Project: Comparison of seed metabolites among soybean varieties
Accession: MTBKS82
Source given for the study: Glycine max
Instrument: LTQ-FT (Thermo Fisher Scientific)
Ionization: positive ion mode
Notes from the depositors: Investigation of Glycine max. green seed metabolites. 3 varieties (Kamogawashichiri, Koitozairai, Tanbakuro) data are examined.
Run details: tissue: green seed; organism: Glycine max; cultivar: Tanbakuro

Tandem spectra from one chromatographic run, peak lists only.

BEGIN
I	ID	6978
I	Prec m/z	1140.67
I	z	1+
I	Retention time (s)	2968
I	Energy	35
M/Z;Intensity
1010.58;49
1081.61;999
1082.67;582
1083.64;237
1084.66;60
1111.62;45
1121.64;439
1122.65;245
1123.65;62
END

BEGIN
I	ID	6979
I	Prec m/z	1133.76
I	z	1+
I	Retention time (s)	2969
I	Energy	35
M/Z;Intensity
1101.45;999
1102.50;501
END

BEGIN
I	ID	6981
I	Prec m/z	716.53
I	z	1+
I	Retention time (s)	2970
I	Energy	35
M/Z;Intensity
573.47;57
575.47;999
576.58;358
END

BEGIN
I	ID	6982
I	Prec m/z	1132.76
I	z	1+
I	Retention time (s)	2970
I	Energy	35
M/Z;Intensity
1043.39;63
1101.46;999
1102.51;53
END

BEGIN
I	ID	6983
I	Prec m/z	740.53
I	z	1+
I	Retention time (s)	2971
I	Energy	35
M/Z;Intensity
597.53;94
598.89;114
599.56;999
600.58;480
627.59;43
END

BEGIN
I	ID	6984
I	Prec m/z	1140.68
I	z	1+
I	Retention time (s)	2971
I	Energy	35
M/Z;Intensity
1053.60;43
1081.70;999
1082.71;582
1083.68;209
1084.75;77
1121.70;426
1122.70;255
1123.69;92
END

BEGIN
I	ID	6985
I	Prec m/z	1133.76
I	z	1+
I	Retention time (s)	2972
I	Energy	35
M/Z;Intensity
1043.50;42
1101.44;999
1102.48;501
END

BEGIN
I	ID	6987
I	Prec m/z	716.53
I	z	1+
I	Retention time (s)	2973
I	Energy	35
M/Z;Intensity
573.44;56
575.46;999
576.54;357
END

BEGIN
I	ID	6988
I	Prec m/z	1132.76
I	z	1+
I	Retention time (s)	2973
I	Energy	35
M/Z;Intensity
1101.46;999
END

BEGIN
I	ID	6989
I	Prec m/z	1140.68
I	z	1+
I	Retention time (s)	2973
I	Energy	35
M/Z;Intensity
1053.72;49
1081.64;999
1082.68;605
1083.67;233
1084.84;78
1121.64;394
1122.68;277
1123.74;77
END

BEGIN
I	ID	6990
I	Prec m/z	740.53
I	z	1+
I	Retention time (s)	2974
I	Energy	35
M/Z;Intensity
597.46;107
599.48;999
600.60;340
END

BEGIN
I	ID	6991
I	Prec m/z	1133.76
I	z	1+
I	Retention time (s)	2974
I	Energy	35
M/Z;Intensity
1101.46;999
1102.49;541
END

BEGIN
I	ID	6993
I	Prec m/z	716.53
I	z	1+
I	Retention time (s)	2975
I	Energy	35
M/Z;Intensity
575.57;999
576.51;352
END

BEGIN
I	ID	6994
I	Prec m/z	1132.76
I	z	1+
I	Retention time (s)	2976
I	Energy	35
M/Z;Intensity
1043.37;54
1101.45;999
END

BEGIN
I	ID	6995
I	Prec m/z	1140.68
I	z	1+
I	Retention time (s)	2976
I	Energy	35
M/Z;Intensity
1010.57;44
1081.62;999
1082.65;565
1083.66;220
1084.77;47
1121.70;357
1122.62;221
1123.65;93
END

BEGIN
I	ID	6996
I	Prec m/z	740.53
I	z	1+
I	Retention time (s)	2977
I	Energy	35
M/Z;Intensity
597.47;91
599.43;999
600.49;299
627.45;44
END

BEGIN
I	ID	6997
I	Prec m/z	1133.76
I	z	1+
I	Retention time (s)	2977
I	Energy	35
M/Z;Intensity
1101.47;999
1102.47;521
END

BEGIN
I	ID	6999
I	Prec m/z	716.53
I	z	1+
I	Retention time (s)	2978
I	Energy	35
M/Z;Intensity
573.56;49
575.50;999
576.50;368
END

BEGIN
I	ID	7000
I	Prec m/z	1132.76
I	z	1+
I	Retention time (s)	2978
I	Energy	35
M/Z;Intensity
1101.43;999
END

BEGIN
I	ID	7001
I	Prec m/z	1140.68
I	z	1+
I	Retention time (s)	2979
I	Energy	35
M/Z;Intensity
1081.60;999
1082.63;552
1083.66;238
1084.69;59
1121.67;380
1122.73;231
1123.67;108
END

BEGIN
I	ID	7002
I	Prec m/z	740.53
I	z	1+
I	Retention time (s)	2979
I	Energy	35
M/Z;Intensity
597.54;82
598.83;81
599.52;999
600.56;374
END

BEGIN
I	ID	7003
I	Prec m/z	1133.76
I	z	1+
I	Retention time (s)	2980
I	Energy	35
M/Z;Intensity
1101.44;999
1102.56;470
END

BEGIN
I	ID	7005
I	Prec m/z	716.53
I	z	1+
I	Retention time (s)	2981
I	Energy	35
M/Z;Intensity
573.37;58
575.45;999
576.54;343
END

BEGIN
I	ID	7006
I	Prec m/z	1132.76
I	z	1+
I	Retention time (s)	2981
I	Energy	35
M/Z;Intensity
1043.37;42
1101.50;999
END

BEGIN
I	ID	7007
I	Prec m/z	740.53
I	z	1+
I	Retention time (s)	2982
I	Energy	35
M/Z;Intensity
597.47;84
599.43;999
600.54;398
627.41;48
END

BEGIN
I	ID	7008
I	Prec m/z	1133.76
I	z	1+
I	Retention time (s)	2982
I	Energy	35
M/Z;Intensity
1101.42;999
1102.48;495
END

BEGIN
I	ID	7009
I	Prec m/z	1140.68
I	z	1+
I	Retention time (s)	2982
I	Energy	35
M/Z;Intensity
1081.63;999
1082.68;590
1083.69;234
1084.74;73
1121.64;361
1122.66;232
1123.74;110
END

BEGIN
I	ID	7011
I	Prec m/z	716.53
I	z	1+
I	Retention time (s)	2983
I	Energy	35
M/Z;Intensity
575.51;999
576.61;325
END

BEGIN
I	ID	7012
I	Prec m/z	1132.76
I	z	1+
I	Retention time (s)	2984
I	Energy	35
M/Z;Intensity
1101.43;999
END

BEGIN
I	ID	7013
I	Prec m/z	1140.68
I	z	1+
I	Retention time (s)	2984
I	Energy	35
M/Z;Intensity
1010.59;42
1081.64;999
1082.66;577
1083.68;219
1084.66;70
1121.66;466
1122.65;264
1123.66;114
END

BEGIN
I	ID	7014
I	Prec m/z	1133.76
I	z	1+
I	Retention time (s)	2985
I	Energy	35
M/Z;Intensity
1101.43;999
1102.52;532
END

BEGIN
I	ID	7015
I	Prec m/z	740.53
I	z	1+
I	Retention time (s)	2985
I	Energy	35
M/Z;Intensity
597.47;102
599.49;999
600.58;305
627.36;41
END

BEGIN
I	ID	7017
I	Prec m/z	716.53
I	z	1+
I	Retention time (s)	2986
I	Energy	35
M/Z;Intensity
573.47;64
575.46;999
576.49;424
END

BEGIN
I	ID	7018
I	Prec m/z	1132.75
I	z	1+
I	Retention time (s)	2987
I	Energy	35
M/Z;Intensity
1043.49;56
1101.45;999
END

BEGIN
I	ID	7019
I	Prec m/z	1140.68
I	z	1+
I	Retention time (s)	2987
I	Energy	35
M/Z;Intensity
1010.59;42
1053.63;42
1081.69;999
1082.65;566
1083.62;252
1084.76;41
1121.66;434
1122.70;235
1123.68;105
END

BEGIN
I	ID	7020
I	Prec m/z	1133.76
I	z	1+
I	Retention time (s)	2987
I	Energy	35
M/Z;Intensity
1043.42;42
1101.45;999
1102.46;449
END

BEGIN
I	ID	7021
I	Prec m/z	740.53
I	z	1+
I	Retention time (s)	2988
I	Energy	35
M/Z;Intensity
597.42;98
599.47;999
600.58;336
627.38;51
END

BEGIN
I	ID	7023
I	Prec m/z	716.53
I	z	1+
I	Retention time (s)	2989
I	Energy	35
M/Z;Intensity
575.49;999
576.58;295
END

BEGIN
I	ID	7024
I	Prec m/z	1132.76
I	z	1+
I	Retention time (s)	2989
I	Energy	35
M/Z;Intensity
1043.28;42
1101.48;999
END

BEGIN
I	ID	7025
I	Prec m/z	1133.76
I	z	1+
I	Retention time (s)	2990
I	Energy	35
M/Z;Intensity
1101.45;999
1102.47;435
END

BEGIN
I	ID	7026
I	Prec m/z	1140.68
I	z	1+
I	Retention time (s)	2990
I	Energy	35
M/Z;Intensity
1010.58;50
1081.64;999
1082.67;579
1083.65;233
1084.69;48
1121.69;374
1122.72;218
1123.78;83
END

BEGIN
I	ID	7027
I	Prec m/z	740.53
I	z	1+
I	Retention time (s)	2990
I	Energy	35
M/Z;Intensity
597.48;116
599.46;999
600.54;337
627.64;51
END

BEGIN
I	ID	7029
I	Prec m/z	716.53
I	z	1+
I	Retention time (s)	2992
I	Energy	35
M/Z;Intensity
573.49;44
575.49;999
576.53;340
END

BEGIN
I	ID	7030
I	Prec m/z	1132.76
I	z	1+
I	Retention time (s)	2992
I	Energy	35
M/Z;Intensity
1043.52;45
1101.43;999
END

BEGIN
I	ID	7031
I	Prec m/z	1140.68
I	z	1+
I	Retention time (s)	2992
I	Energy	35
M/Z;Intensity
1010.55;41
1081.62;999
1082.69;607
1083.71;226
1084.71;65
1121.65;347
1122.66;242
1123.65;88
END

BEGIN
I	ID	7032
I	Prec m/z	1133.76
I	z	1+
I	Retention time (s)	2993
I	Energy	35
M/Z;Intensity
1101.45;999
1102.48;515
END

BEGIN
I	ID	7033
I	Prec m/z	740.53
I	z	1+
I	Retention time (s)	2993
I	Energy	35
M/Z;Intensity
597.44;121
599.42;999
600.60;339
627.34;45
721.27;45
END

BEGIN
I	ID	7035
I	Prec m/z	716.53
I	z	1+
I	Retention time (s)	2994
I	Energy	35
M/Z;Intensity
573.53;41
575.47;999
576.59;317
END

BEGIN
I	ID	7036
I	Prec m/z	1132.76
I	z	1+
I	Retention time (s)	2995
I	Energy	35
M/Z;Intensity
1043.53;48
1101.43;999
END

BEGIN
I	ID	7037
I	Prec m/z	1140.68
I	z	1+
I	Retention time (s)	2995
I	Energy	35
M/Z;Intensity
1081.64;999
1082.65;587
1083.59;217
1084.75;62
1111.56;42
1121.68;360
1122.69;212
1123.67;122
END

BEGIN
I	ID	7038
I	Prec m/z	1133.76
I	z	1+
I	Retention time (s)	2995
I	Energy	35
M/Z;Intensity
1101.46;999
1102.46;491
END

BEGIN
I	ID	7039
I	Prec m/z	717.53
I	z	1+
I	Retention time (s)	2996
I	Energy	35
M/Z;Intensity
573.49;46
575.49;999
576.47;391
577.61;72
END

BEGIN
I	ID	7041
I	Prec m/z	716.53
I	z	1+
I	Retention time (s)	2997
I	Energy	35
M/Z;Intensity
573.44;46
575.52;999
576.52;331
END

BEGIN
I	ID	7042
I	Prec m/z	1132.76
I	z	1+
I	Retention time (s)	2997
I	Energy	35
M/Z;Intensity
1101.43;999
END

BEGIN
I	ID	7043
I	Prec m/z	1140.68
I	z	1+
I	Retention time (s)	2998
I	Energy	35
M/Z;Intensity
1081.66;999
1082.64;546
1083.65;240
1084.61;55
1121.68;401
1122.70;235
1123.72;77
END

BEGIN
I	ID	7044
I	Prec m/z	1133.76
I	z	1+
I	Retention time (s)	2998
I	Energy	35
M/Z;Intensity
1101.43;999
1102.47;502
END

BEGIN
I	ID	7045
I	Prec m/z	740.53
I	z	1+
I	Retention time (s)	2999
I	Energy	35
M/Z;Intensity
597.47;108
599.45;999
600.62;273
627.35;66
END

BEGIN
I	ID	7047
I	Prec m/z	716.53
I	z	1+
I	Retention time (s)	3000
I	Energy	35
M/Z;Intensity
573.46;42
575.49;999
576.52;328
END

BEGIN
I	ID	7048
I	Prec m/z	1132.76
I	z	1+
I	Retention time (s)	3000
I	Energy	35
M/Z;Intensity
1043.40;53
1101.43;999
END

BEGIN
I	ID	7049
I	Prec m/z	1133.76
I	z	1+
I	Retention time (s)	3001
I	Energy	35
M/Z;Intensity
1101.50;999
1102.45;520
END

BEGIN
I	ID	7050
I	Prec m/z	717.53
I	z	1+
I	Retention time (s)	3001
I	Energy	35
M/Z;Intensity
575.50;999
576.51;379
577.45;73
END

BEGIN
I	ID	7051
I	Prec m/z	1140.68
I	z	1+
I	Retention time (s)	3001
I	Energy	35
M/Z;Intensity
1010.55;44
1081.64;999
1082.63;597
1083.66;186
1084.67;64
1121.69;325
1122.67;199
1123.69;88
END

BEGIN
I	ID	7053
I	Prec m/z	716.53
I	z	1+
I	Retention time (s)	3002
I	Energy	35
M/Z;Intensity
573.46;49
575.53;999
576.60;349
END
